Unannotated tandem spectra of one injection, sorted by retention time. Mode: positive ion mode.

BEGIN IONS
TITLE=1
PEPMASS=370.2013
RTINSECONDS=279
206.1532 999
147.0433 462
119.0492 367
203.9203 336
211.9762 326
286.1107 296
139.0751 276
123.0446 261
160.9888 251
278.3338 251
358.1342 251
125.0460 241
182.0908 241
123.0642 236
208.0823 236
296.8376 236
83.9383 231
162.0360 231
END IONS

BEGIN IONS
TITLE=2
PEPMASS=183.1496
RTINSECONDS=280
133.9824 999
97.9602 453
115.9718 453
124.9726 411
103.0598 395
157.9551 395
138.9664 386
167.0758 361
101.9536 353
108.0032 336
127.0346 327
117.9758 319
133.0051 260
158.9675 260
116.9748 252
146.9695 252
98.9001 243
140.9568 243
END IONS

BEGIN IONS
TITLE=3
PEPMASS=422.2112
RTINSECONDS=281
319.1505 999
127.0321 958
225.0947 666
195.0570 452
144.0741 434
419.2287 375
226.0971 345
351.9081 345
277.1431 339
95.0614 327
266.1450 321
293.1535 315
140.0625 309
274.1229 309
123.0399 285
149.0543 285
248.0968 285
291.1557 285
END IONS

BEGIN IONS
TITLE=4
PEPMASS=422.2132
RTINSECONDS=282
319.1430 999
127.0330 765
320.1428 434
225.0937 348
184.9380 320
251.1208 304
195.0575 293
265.0905 288
143.0273 277
171.0246 271
290.9181 271
233.1649 266
331.2198 266
403.3052 266
133.0901 261
303.1426 261
357.0192 261
314.2095 255
END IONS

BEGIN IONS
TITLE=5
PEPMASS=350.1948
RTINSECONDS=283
206.1546 999
145.0497 795
95.0159 536
305.2192 518
99.0445 457
263.9314 397
207.1567 373
234.1835 373
180.1834 343
171.0999 331
321.1726 325
332.1947 325
219.9193 319
157.2056 301
181.0795 301
348.1579 295
111.0881 289
269.9144 289
END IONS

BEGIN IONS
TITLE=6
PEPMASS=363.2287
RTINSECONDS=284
234.1856 999
140.1432 475
232.1666 366
184.9783 353
205.9372 347
130.0508 329
124.0729 323
292.9058 323
292.1172 317
159.1354 305
263.0041 305
345.2228 305
131.0838 299
304.1826 292
200.0815 262
237.1628 256
269.9306 256
239.0453 250
END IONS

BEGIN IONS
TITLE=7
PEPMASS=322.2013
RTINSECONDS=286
322.2001 999
220.1707 415
301.8996 361
260.2005 313
292.1870 313
206.1488 295
205.0928 283
243.1030 283
160.9736 277
223.8714 277
240.1454 277
299.0740 277
100.0752 271
177.0581 271
106.8603 265
212.8870 265
153.0536 259
216.0992 259
END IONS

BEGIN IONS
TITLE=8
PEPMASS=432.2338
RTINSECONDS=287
329.1642 999
311.1557 202
327.1533 179
204.0766 176
389.0481 159
217.0483 156
139.0047 153
242.1514 153
140.1404 150
297.2012 150
157.0810 147
214.1755 144
273.1122 141
296.1830 141
355.1449 141
330.1691 133
137.0919 130
208.1283 130
END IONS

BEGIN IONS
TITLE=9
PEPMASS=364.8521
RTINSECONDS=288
140.1445 999
363.2228 722
234.2054 508
294.8453 500
271.1127 490
212.0110 446
309.2231 446
301.3536 410
187.1450 401
235.1814 392
308.7928 384
345.1678 384
146.0252 375
332.9134 375
230.0058 366
242.8766 366
255.8654 366
359.2715 366
END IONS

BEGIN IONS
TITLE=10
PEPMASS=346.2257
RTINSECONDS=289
230.1375 999
174.0780 285
172.8617 261
110.0104 245
118.0730 228
225.9398 220
214.1142 216
300.1350 212
304.9087 192
117.0738 188
230.0721 188
150.0936 179
160.0734 179
231.1447 179
286.1973 175
116.0692 171
167.0010 171
185.1165 171
END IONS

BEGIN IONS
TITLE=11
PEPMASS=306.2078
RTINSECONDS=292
206.1549 999
306.2083 365
136.0744 254
212.9250 221
123.0489 192
154.0576 192
115.0563 181
107.0540 173
138.0912 166
228.9147 166
249.9154 166
268.8663 166
190.0945 162
127.0235 159
123.0677 155
190.1659 155
274.1561 155
229.8914 151
END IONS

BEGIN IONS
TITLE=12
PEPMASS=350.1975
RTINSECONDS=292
221.1742 999
220.1705 938
350.1926 599
236.2049 556
274.9146 504
123.0621 495
139.9992 495
266.8898 469
129.0526 426
292.8361 417
302.9696 417
185.0383 408
234.1812 408
309.1079 391
208.1669 382
248.0594 382
292.2335 382
150.0862 365
END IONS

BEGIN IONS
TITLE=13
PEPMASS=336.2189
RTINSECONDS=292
336.2155 999
234.1917 932
294.9242 843
269.1340 621
286.9500 611
329.1806 611
292.1848 588
276.9039 566
291.8866 566
146.0590 555
216.8902 555
91.0218 522
207.0273 522
268.9218 522
274.1797 511
317.9285 511
151.1099 500
227.1774 477
END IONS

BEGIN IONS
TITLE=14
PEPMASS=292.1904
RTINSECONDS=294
292.1904 999
181.0726 460
194.0816 413
137.0832 174
208.0984 115
164.0668 83
250.1476 83
182.0797 81
104.0682 68
139.0584 62
207.1247 62
221.0835 62
193.9911 59
200.8563 58
125.0658 56
144.0857 56
113.9846 55
156.0745 54
END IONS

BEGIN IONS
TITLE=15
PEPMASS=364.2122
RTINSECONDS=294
234.1835 999
364.2110 518
113.0233 154
226.1777 135
194.0909 111
186.9894 106
98.9731 100
143.0007 98
252.1947 96
268.1317 94
299.9036 94
126.1252 92
192.1383 92
164.1045 90
156.1419 88
235.1930 88
284.2851 88
306.1642 88
END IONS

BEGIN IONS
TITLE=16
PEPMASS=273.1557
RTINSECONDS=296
234.9521 999
221.0689 635
127.0367 572
159.1236 572
115.0518 562
145.9745 562
174.0386 552
182.9379 552
184.1116 552
223.1525 552
246.1473 520
121.1025 510
193.0417 510
142.0196 500
154.9900 500
184.0700 500
210.9919 489
249.1447 489
END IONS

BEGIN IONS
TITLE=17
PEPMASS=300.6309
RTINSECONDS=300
161.0166 999
234.1078 968
135.0488 953
128.0692 891
215.9003 860
235.1230 860
250.1417 815
206.1203 784
107.0868 768
189.1597 753
250.8410 753
171.1208 738
208.9301 738
134.9933 722
105.0697 707
194.8990 707
167.0731 692
204.0908 692
END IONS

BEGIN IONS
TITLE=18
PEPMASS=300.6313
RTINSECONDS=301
244.1334 999
185.1268 759
143.0225 746
221.1124 721
253.1451 721
183.0267 708
222.9137 645
204.1421 619
218.1522 607
273.1451 607
129.0502 594
132.0794 594
141.1459 582
177.0741 582
187.1668 582
184.0189 557
217.1685 557
128.0731 544
END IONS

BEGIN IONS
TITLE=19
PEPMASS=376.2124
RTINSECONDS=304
145.0479 999
232.1703 578
149.0641 330
267.1133 302
163.1096 286
190.0917 275
340.9398 265
146.9310 254
189.0148 254
295.1805 254
208.1140 248
264.9805 248
356.9141 243
359.2062 243
332.1515 232
235.1812 227
247.9151 221
240.0624 216
END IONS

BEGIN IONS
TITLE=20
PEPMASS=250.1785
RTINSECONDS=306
234.9510 999
211.1540 521
235.1719 504
139.0108 460
148.0137 460
196.0594 451
170.0525 442
98.0981 416
104.0603 398
152.9512 398
128.0618 389
161.0570 380
169.0493 380
95.0645 371
127.0323 371
141.0750 371
158.9775 371
106.0636 362
END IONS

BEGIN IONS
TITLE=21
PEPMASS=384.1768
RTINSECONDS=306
382.2162 999
144.0645 942
346.1706 693
364.1544 613
328.1876 590
135.0465 579
297.9806 579
140.1380 568
168.0367 545
341.4174 522
364.3216 522
233.0585 511
360.2530 511
140.0578 488
311.1580 488
367.2564 488
115.0562 477
271.1298 465
END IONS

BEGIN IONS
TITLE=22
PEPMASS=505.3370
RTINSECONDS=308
505.3341 999
250.2014 57
163.9110 55
249.8867 50
486.2398 50
275.1254 48
131.0520 47
277.1064 45
452.2248 45
452.8091 45
285.1519 41
369.7435 41
502.3059 41
250.1808 40
273.1054 40
394.6661 40
370.2680 39
95.0974 38
END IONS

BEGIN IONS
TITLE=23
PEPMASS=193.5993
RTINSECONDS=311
143.0852 999
129.0715 352
170.0745 299
161.0385 225
115.0574 221
144.0356 205
166.9803 197
185.0946 197
106.0532 188
125.0324 188
127.0546 188
94.0657 184
105.9610 180
128.0639 180
154.9577 180
121.1043 176
126.0220 172
138.9787 172
END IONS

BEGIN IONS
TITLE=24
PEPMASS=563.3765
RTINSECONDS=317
563.3765 999
449.8919 470
186.2205 380
554.0937 373
394.1803 350
456.0510 350
471.7744 343
306.1475 336
326.8334 328
369.0094 328
561.3085 328
201.1107 320
494.2711 320
177.1218 313
140.9828 306
509.1320 298
339.1853 291
104.1050 283
END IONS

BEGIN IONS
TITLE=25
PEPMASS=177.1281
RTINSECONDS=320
115.0531 999
94.0523 555
132.9821 462
91.0660 444
129.0714 416
89.9388 398
141.0702 389
118.9657 379
138.9629 342
115.9739 333
128.0615 314
132.9982 314
170.0499 314
154.9381 268
158.9524 268
142.0150 250
174.9695 250
150.9556 222
END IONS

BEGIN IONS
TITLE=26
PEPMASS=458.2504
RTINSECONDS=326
355.1838 999
371.1854 480
414.2554 418
420.2018 303
255.1019 283
91.0610 269
158.0803 255
252.9132 255
327.2112 255
339.1857 255
139.0657 250
311.1671 250
173.1341 245
274.1723 240
127.0345 235
425.2104 235
107.0485 230
159.1030 230
END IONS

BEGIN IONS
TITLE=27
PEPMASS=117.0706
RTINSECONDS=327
115.0528 999
75.4062 55
END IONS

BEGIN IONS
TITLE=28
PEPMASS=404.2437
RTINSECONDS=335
260.1996 999
145.0513 792
359.0037 353
276.1267 347
207.9991 335
273.1615 311
127.0420 305
345.2491 305
128.0618 292
333.1277 292
230.1356 286
204.1022 280
113.0243 274
301.1352 274
341.2299 274
243.1341 268
315.1414 268
248.1124 262
END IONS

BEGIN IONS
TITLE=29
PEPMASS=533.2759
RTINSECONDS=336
533.2736 999
404.8773 321
267.1131 316
101.9616 293
333.0224 293
99.9996 270
301.1083 264
185.1004 253
275.0958 247
303.1598 247
154.9951 241
293.1730 241
230.9727 235
273.0892 235
497.0830 230
226.0656 224
253.0778 224
293.1288 224
END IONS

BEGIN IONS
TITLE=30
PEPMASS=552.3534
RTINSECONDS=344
132.1021 999
104.1069 895
325.2396 639
291.0932 616
534.3461 559
247.7518 527
409.1655 496
208.1740 440
483.8990 440
463.1890 431
149.0153 424
165.1671 400
321.0515 400
117.0889 392
249.0070 392
165.1134 384
279.1011 376
334.1017 376
END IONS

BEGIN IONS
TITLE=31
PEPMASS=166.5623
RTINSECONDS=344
115.0583 999
153.9017 744
138.0910 530
120.0884 459
91.0577 449
155.0569 438
124.0841 428
118.0903 398
105.0717 377
128.0617 377
121.0281 347
144.0883 336
145.0623 336
103.0577 326
98.9613 245
130.0718 184
139.0515 163
END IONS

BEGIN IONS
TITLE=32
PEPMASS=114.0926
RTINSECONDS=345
114.0889 999
97.0972 488
48.0380 178
END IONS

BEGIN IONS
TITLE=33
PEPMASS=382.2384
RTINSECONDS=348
382.2376 999
234.1831 781
107.0504 764
131.0530 697
115.0583 462
165.1032 428
187.0170 420
207.0213 403
208.1224 403
247.1070 403
184.0671 395
206.0888 395
215.0793 395
153.1275 386
259.1133 386
151.0730 369
153.0905 369
335.2524 369
END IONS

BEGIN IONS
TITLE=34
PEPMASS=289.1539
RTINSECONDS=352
220.1719 999
201.0484 444
235.1901 404
117.0706 389
109.0523 365
116.0167 349
136.9287 349
230.1415 349
111.0818 333
116.0531 333
193.0501 333
129.0735 325
136.0777 325
191.0696 325
227.1111 325
228.1501 325
98.9712 317
145.0233 309
END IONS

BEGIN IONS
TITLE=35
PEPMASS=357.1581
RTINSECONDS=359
293.0543 999
276.1312 805
191.0204 559
156.0344 521
204.1073 445
357.1578 346
259.1360 336
355.2821 331
311.0620 327
147.0275 294
168.0419 294
267.1198 294
311.2601 294
161.0748 275
158.8120 270
170.9955 270
277.1395 270
132.0863 260
END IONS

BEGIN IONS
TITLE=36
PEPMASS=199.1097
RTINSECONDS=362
156.9716 999
138.9496 909
114.9685 783
115.0560 774
153.9657 495
132.9832 477
111.9244 459
117.0739 450
122.9502 450
184.1118 450
170.9654 441
138.0674 432
158.0955 423
176.9875 414
105.0711 405
114.0909 405
127.0500 405
128.0593 405
END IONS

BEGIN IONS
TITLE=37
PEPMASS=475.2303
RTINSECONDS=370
358.1646 999
358.6647 381
359.1710 297
359.6745 200
228.0548 170
104.1097 162
243.1382 160
338.1852 149
473.3577 149
429.2658 145
358.7998 140
360.1736 125
417.2398 123
98.9871 121
251.1216 115
277.1408 115
231.1088 113
196.1096 111
END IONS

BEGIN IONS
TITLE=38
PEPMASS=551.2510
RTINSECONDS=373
325.2338 999
291.0936 372
279.0949 337
326.2335 234
273.0835 229
301.1437 195
249.0014 191
271.1322 132
350.1328 122
267.2203 118
245.1398 116
216.0728 106
218.1961 106
337.3949 106
117.9605 104
223.0888 104
442.1741 104
163.1071 100
END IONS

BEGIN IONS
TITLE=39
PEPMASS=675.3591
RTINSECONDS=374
675.3638 999
567.2156 536
291.0876 512
373.1920 479
104.1049 463
243.2194 414
355.2873 414
281.1378 398
295.1014 398
136.0823 390
335.2252 390
195.1018 382
163.0636 374
438.1980 374
301.1047 366
164.9277 357
169.1193 357
189.1596 357
END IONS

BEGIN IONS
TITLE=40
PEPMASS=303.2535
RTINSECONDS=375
129.0686 999
131.0930 401
103.0415 394
217.1126 394
110.9895 375
111.1175 375
218.9936 368
92.9206 342
119.0857 335
183.0858 335
185.0624 335
141.0700 329
142.9914 322
161.0595 322
103.0557 315
175.0431 315
161.1353 309
187.0251 309
END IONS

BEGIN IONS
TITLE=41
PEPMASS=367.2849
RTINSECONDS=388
349.2671 999
123.0809 939
119.0894 671
121.1011 656
108.0879 581
205.1597 567
189.0228 559
303.2654 522
105.0717 515
147.1174 500
215.1872 500
179.1457 470
155.0867 418
190.0448 418
134.1067 410
192.1812 410
121.0609 403
195.1379 403
END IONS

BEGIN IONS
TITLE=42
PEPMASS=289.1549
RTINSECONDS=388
133.0875 999
128.9869 987
162.9493 987
143.0867 682
179.0925 670
193.1220 633
123.0796 621
129.9902 621
131.0065 621
249.1847 621
129.0841 585
136.9333 585
188.9572 573
205.0814 573
213.0438 573
249.0066 573
122.9758 560
177.1296 560
END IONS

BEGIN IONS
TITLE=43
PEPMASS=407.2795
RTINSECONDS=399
389.2620 999
390.2650 530
317.2279 362
157.1023 331
107.0838 326
215.1728 301
299.1123 296
229.1283 280
405.2627 280
170.0992 275
193.0916 275
91.0540 260
170.1174 260
119.0779 255
263.1820 255
196.0316 250
211.1511 250
318.1932 250
END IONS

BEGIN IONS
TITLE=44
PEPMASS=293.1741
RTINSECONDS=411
115.0561 999
133.1037 999
221.0010 928
155.0835 856
131.0429 842
118.0989 771
213.9307 771
143.0890 742
145.0311 742
162.9518 699
164.9830 699
182.0316 699
273.0100 685
128.0595 671
140.1003 671
283.1256 671
123.0376 657
224.0569 657
END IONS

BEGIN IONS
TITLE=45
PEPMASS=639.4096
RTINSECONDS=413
639.4050 999
384.7363 104
547.3541 91
365.1429 86
637.3816 85
390.2531 71
467.3023 70
510.3229 67
387.2408 65
347.2604 61
344.2553 59
519.3004 59
308.1254 58
359.1661 56
514.2646 56
121.0984 54
327.1287 54
364.1472 54
END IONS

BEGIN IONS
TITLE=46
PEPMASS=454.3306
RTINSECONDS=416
301.1163 999
140.0718 591
109.0355 540
121.0695 520
117.0732 500
124.0196 500
139.1171 500
176.0766 500
315.1680 500
437.1655 500
277.1755 489
155.0208 479
184.0643 479
205.1337 479
421.2010 479
177.1240 469
197.1530 469
236.1124 469
END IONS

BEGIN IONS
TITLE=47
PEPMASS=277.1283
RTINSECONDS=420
149.0223 999
105.0713 901
143.0868 353
168.0264 327
210.9633 327
264.1225 327
129.0706 320
233.0707 320
114.0423 307
128.0622 307
235.1158 294
135.0466 287
215.9560 287
131.0840 274
191.0616 274
140.0509 268
141.0866 268
115.0541 261
END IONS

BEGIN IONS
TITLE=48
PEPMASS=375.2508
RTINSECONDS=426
332.1328 999
147.0859 983
147.9506 870
180.1594 854
228.9834 838
133.1060 822
258.0378 822
159.1003 789
171.1025 758
174.0753 741
235.0648 741
295.8745 741
123.0862 725
128.9845 725
144.0858 725
159.1179 725
263.1236 725
289.1517 725
END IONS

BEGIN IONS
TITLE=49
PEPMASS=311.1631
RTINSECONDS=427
184.0735 999
184.9919 619
150.0691 561
166.0789 542
123.0839 523
127.0793 514
128.0594 504
173.0973 466
193.9331 466
104.9656 447
107.0477 447
111.1216 428
122.0659 428
231.1812 428
150.9359 419
193.0057 419
133.0713 400
136.9403 390
END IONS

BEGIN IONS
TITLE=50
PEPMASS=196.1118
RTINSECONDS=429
107.0888 999
174.9800 617
142.0844 548
111.1007 539
116.9855 509
126.1366 509
173.0398 460
162.9366 450
131.0137 441
173.0843 441
110.9516 421
129.0389 421
91.0563 411
97.1031 411
192.0917 411
96.9992 392
156.9788 392
141.0678 382
END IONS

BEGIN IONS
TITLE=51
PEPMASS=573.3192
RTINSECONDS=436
297.1447 999
299.1611 598
298.1483 268
300.1641 85
301.1360 82
482.8405 61
319.1431 55
297.2422 53
294.1794 51
327.1950 50
242.9325 50
171.0454 40
293.1756 40
301.1913 40
387.6911 39
320.2178 38
277.1066 37
207.1389 36
END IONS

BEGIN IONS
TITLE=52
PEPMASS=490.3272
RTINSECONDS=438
447.2868 999
487.3609 519
448.2872 431
367.3183 251
368.3520 214
433.2521 208
445.2657 208
488.3670 205
243.0938 171
195.0686 151
339.2842 148
384.1565 148
419.1925 146
464.2351 146
393.4771 143
249.1826 140
445.1719 140
216.1402 134
END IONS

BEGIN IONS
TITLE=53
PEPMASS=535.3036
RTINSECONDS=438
285.1443 999
273.1465 502
447.2813 257
286.1495 180
532.4000 163
207.9966 129
258.2747 128
286.3141 128
533.3873 85
448.2908 79
429.2740 75
272.1526 73
367.3146 73
293.1731 62
366.3264 61
251.1848 60
131.0020 59
263.1199 56
END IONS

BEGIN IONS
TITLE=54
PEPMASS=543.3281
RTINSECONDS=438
293.1728 999
273.1462 192
294.1772 163
299.1663 78
294.2100 73
285.1477 72
297.1384 68
146.1118 51
274.1437 45
297.2308 42
181.0878 38
469.2703 37
295.1881 36
174.0992 36
291.2434 36
396.4833 36
95.0859 35
166.0688 35
END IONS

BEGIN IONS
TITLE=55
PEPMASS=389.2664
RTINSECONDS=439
194.1150 999
183.0308 739
149.0996 718
177.0449 583
321.1480 583
123.0422 552
328.2320 552
184.0780 541
177.1146 531
222.1358 531
197.0137 520
235.1353 520
217.9876 510
273.1418 510
233.1497 500
276.1147 500
283.1593 500
283.2196 500
END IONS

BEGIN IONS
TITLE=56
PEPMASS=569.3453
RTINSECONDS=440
293.1726 999
299.1630 410
294.1734 261
302.1661 208
300.1636 136
162.1102 129
297.2397 129
259.1295 115
309.1454 108
375.2252 104
144.0884 102
319.2023 102
319.2267 97
205.1642 95
232.0690 88
293.2379 88
338.1707 88
336.7192 86
END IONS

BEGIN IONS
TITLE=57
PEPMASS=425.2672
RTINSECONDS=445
130.9996 999
263.1333 799
184.0754 771
255.7282 771
338.2215 757
77.0194 742
235.2022 742
284.1813 728
121.0281 685
99.0821 657
105.1064 657
378.2185 642
121.1075 628
199.1479 628
223.0085 628
414.1889 628
104.1089 614
236.1585 614
END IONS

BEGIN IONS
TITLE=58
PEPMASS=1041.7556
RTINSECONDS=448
532.3737 999
104.1073 438
533.3803 366
510.3903 310
403.2737 217
299.0987 213
326.1290 208
477.3507 200
532.5839 191
773.0068 187
999.6520 187
715.4049 179
809.4048 174
96.9367 166
451.0626 166
599.3249 166
831.5526 166
684.3362 162
END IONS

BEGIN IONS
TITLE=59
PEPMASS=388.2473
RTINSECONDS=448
176.1084 999
148.1132 677
161.0674 409
318.2837 409
137.0595 401
139.0331 401
109.0982 393
91.0560 385
117.0719 385
194.1174 385
137.1340 362
177.0955 362
195.1356 362
234.0991 362
263.1676 362
343.2003 346
157.1012 338
367.1998 338
END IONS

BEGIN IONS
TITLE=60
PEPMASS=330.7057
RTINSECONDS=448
289.1481 999
284.1955 780
252.1166 712
311.2603 712
297.6994 698
119.0856 684
308.9227 684
131.0842 671
158.1106 657
189.1217 657
194.1027 657
299.1848 657
66.9972 643
130.9999 643
153.0219 643
227.1386 643
228.9883 643
151.9798 630
END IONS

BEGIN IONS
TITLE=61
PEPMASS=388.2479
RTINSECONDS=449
127.0369 999
145.1032 504
331.1987 467
371.2187 467
184.0702 458
268.9901 448
97.0640 430
236.1619 430
373.2385 430
317.1799 420
330.1557 420
105.0677 411
121.0939 411
301.2466 411
373.3577 411
125.0883 401
261.1464 401
148.1130 392
END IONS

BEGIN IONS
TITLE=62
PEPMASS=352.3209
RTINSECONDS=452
136.1173 999
123.0819 683
137.0957 601
113.0667 560
121.0173 550
124.0842 540
313.2048 530
250.1765 520
164.1152 510
248.1000 510
153.1251 489
255.1790 479
105.0678 469
235.0255 469
263.2402 469
111.1218 459
121.1017 459
162.1375 459
END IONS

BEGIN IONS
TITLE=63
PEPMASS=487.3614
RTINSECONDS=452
487.3630 999
367.1974 870
403.2816 473
275.1785 169
146.0012 163
286.3163 158
218.9290 155
211.0934 141
123.1128 135
431.2898 135
313.1732 129
321.0411 129
341.1804 127
200.0875 124
207.1074 124
329.1476 124
133.0602 121
291.1592 121
END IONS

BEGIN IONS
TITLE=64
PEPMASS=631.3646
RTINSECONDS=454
353.2064 999
357.2376 666
614.3657 622
145.1055 615
149.0989 528
211.1451 507
326.1797 478
197.1286 470
316.2164 463
469.2831 434
267.1684 427
537.3373 427
605.7923 391
291.2270 384
311.2598 384
358.2461 384
354.2122 376
397.2286 376
END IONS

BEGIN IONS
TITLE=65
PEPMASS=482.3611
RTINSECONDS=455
104.1055 999
184.0728 806
197.1057 687
320.1213 591
371.2336 591
237.1261 580
158.1127 569
123.0950 537
124.9969 537
221.1129 537
194.9128 526
196.1429 526
401.2448 526
177.1216 516
324.2224 516
205.1269 505
295.2347 494
367.1998 494
END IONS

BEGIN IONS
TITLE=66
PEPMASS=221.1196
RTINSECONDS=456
130.9995 999
98.9771 511
90.0633 472
153.0091 441
188.0607 441
147.1246 434
159.1153 418
105.0681 410
156.1169 403
95.0838 395
157.1032 395
184.0996 395
152.9552 372
47.9552 364
211.9991 364
153.0264 356
194.1105 356
115.0496 333
END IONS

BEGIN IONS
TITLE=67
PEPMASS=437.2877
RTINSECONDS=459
403.2801 999
435.1959 751
349.1983 706
359.2217 503
248.0367 466
157.0782 436
165.0611 421
259.1737 421
244.1495 406
189.0992 390
337.1897 383
109.0973 376
313.1970 376
419.2183 376
355.2343 368
369.1385 360
123.0375 346
235.0951 346
END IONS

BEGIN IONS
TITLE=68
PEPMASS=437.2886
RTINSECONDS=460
403.2748 999
335.1880 826
111.0881 536
404.2862 527
391.2062 500
396.8875 500
209.1313 490
323.1412 481
387.2952 481
145.1127 463
137.0615 454
323.1913 445
332.1874 445
435.2635 445
141.0867 436
371.2069 436
133.0992 427
180.1488 427
END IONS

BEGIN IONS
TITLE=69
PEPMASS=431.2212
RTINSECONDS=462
317.1803 999
429.2584 740
335.2416 555
239.1010 537
429.3118 537
235.1444 518
78.8732 509
339.1631 481
223.0652 472
158.9649 444
190.9872 435
193.0861 416
269.1533 416
109.1022 407
173.0608 407
297.1634 407
365.2301 407
243.1159 398
END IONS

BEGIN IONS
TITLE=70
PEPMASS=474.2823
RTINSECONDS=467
414.2561 999
202.1217 919
238.1413 861
474.2835 840
362.1446 447
107.0457 360
362.1687 347
220.1357 339
302.1356 339
185.0825 255
273.1650 238
412.3285 234
109.1023 222
238.1758 217
248.1095 217
354.2382 217
236.1529 213
203.1403 209
END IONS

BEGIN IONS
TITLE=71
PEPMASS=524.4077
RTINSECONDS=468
104.1072 999
524.4001 791
522.5991 684
521.3349 604
184.0721 536
299.1926 340
124.9985 242
352.2145 238
149.0933 230
95.0859 225
210.1201 225
245.0872 225
129.0684 217
265.0777 217
241.0008 208
259.2450 208
462.2478 208
233.1103 204
END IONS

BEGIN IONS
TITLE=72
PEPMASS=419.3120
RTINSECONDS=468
417.2544 999
332.1841 652
123.1195 474
347.2641 474
153.0907 432
294.1760 423
151.1099 406
303.2433 406
177.0530 398
275.1885 398
305.2185 398
293.9713 390
174.0150 381
235.1507 381
362.2355 381
207.1304 372
321.0805 364
331.0135 364
END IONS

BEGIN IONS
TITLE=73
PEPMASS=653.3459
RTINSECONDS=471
653.3504 999
575.3087 380
635.3307 362
325.1755 244
267.1234 242
636.3332 215
374.3040 206
593.3234 204
319.1897 175
323.1912 166
576.3159 166
533.3537 162
549.3430 162
406.1837 138
610.3760 138
375.3019 135
165.0520 131
242.1233 131
END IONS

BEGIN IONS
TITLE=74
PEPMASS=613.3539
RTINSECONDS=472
211.1426 999
299.2009 850
325.1767 744
107.0848 723
237.1721 680
613.3452 648
373.1731 627
261.0939 584
145.1008 574
253.1507 563
283.1158 553
337.2738 542
109.0981 531
299.0226 531
226.9583 521
419.3333 521
553.3250 521
556.3353 521
END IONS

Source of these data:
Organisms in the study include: Acropora, Porites
Acquired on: maXis
Transect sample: A
Method: maXis qTOF positive mode
Extract: 70% methanol
Material: coral or algae tissue disc
Setting: Malden island
Data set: Southern Line Islands Coral Interactions metabolome
